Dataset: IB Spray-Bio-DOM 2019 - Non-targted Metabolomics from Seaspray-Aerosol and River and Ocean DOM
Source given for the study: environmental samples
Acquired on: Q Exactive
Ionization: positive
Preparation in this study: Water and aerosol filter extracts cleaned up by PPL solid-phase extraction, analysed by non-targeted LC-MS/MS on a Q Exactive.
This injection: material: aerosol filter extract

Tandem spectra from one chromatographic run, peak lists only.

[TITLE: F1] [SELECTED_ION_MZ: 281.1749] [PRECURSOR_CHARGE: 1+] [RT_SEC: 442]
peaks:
81.070, 480
85.065, 278
93.070, 401
95.049, 299
95.086, 479
97.065, 273
99.044, 277
105.070, 332
107.086, 456
109.065, 384
109.101, 443
119.086, 423
121.101, 368
123.080, 375
131.086, 251
133.101, 423
135.081, 251
135.117, 255
137.060, 277
137.096, 292
145.101, 306
147.117, 417
149.096, 284
151.075, 277
159.117, 293
161.096, 299
165.091, 292
175.112, 267
197.071, 322
203.143, 289
217.159, 380
221.117, 292
221.153, 280
235.169, 326
245.154, 624
263.164, 999

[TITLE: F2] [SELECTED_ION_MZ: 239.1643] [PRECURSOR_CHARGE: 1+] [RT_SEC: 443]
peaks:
81.070, 321
83.049, 204
83.086, 216
93.070, 381
95.049, 789
95.086, 394
97.065, 238
105.034, 417
105.070, 367
107.086, 433
109.065, 191
109.101, 346
113.060, 893
119.086, 771
121.101, 815
123.080, 278
133.101, 490
135.117, 248
137.096, 237
143.086, 271
145.101, 564
147.117, 257
157.101, 232
159.117, 335
161.096, 269
161.132, 384
163.075, 392
163.112, 383
175.148, 504
179.107, 309
185.133, 606
193.159, 363
203.143, 999
221.119, 192
221.154, 836
239.162, 615

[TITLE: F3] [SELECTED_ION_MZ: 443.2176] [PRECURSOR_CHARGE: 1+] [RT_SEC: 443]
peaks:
81.070, 81
85.065, 50
93.070, 65
95.049, 86
95.086, 107
97.065, 57
99.044, 52
100.039, 56
105.070, 73
107.086, 87
109.065, 63
109.101, 84
111.081, 50
113.060, 49
116.071, 873
117.091, 83
119.086, 75
121.065, 59
121.101, 80
123.081, 68
125.096, 56
133.101, 68
135.081, 154
137.060, 55
139.075, 57
145.101, 83
147.081, 86
153.091, 69
161.096, 169
167.071, 50
173.096, 375
234.113, 999
335.186, 58
401.208, 194
425.207, 298
443.214, 567

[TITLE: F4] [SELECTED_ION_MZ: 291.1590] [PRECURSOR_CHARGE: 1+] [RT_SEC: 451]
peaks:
81.070, 67
91.054, 55
93.070, 66
95.049, 56
95.086, 67
97.065, 82
105.070, 68
107.086, 121
109.065, 58
109.101, 63
119.086, 61
121.101, 55
123.044, 594
131.086, 53
133.101, 62
135.080, 67
139.075, 70
145.101, 63
147.117, 52
149.096, 58
157.101, 58
159.117, 81
171.117, 53
173.081, 120
175.112, 86
185.132, 67
199.148, 75
217.159, 78
227.143, 193
231.101, 66
231.137, 63
245.154, 721
273.113, 52
273.149, 180
273.185, 102
291.157, 999

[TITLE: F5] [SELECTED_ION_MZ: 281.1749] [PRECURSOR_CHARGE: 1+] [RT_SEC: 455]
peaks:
81.070, 501
85.065, 332
93.070, 340
95.049, 237
95.086, 539
97.065, 249
99.044, 259
105.070, 283
107.086, 449
109.065, 309
109.101, 331
111.080, 248
113.060, 250
119.086, 413
121.101, 356
123.080, 301
131.086, 229
133.101, 413
135.080, 257
137.096, 323
145.101, 232
147.117, 289
149.096, 231
159.117, 250
161.096, 286
175.112, 232
175.148, 348
188.107, 508
203.143, 292
217.159, 433
221.153, 298
235.169, 432
245.154, 572
263.129, 254
263.164, 999
281.172, 901

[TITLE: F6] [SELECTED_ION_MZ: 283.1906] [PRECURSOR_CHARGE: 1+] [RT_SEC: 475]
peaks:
79.054, 266
81.070, 603
83.086, 344
85.065, 290
93.070, 503
95.086, 655
97.065, 305
99.044, 399
99.080, 280
105.070, 325
107.086, 873
109.065, 253
109.101, 470
111.080, 311
119.086, 379
121.101, 482
123.080, 321
125.096, 999
131.086, 270
133.101, 306
135.080, 245
135.117, 330
137.096, 245
139.075, 260
145.101, 422
147.117, 300
149.060, 300
159.117, 258
163.112, 256
181.122, 407
201.164, 245
205.122, 423
223.132, 655
247.169, 727
265.180, 612
283.188, 531

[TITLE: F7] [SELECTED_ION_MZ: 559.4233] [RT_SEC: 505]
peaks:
219.057, 68
220.060, 67
279.094, 528
280.097, 999
281.100, 522

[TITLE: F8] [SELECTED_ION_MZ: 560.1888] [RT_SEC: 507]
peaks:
117.091, 52
219.057, 65
220.061, 88
221.063, 46
279.094, 381
280.097, 999
281.100, 988
282.103, 369

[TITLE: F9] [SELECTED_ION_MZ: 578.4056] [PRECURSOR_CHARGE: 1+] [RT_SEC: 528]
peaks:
81.070, 46
83.086, 44
93.070, 48
95.086, 56
97.065, 47
105.070, 40
107.086, 52
109.101, 40
110.097, 93
111.080, 32
112.112, 60
121.065, 32
121.101, 38
125.096, 46
128.107, 71
143.070, 41
147.117, 35
149.096, 32
175.098, 31
189.113, 34
199.096, 47
213.112, 97
222.185, 75
227.128, 101
240.197, 57
266.212, 118
284.222, 54
306.243, 56
324.254, 41
373.186, 37
401.218, 31
506.341, 64
524.374, 313
542.385, 270
560.396, 322
578.410, 999

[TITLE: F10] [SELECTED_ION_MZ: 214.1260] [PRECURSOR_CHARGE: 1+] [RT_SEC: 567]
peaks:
102.001, 999
214.126, 472

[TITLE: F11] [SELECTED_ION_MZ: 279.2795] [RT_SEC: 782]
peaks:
95.061, 6
95.086, 6
109.101, 6
149.024, 16
173.052, 5
201.047, 15
219.057, 195
279.280, 999

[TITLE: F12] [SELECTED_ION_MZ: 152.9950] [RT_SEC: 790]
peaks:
79.055, 23
79.997, 68
88.004, 174
88.953, 205
89.002, 999
91.009, 21
93.070, 42
95.049, 74
97.010, 51
98.007, 374
100.014, 281
101.011, 115
106.963, 49
107.086, 46
109.020, 31
109.101, 34
111.020, 76
111.044, 28
111.080, 25
111.968, 943
112.018, 606
113.964, 21
115.964, 52
117.960, 261
118.967, 47
125.060, 23
129.979, 391
133.975, 35
135.081, 28
135.970, 166
140.976, 95
152.995, 105
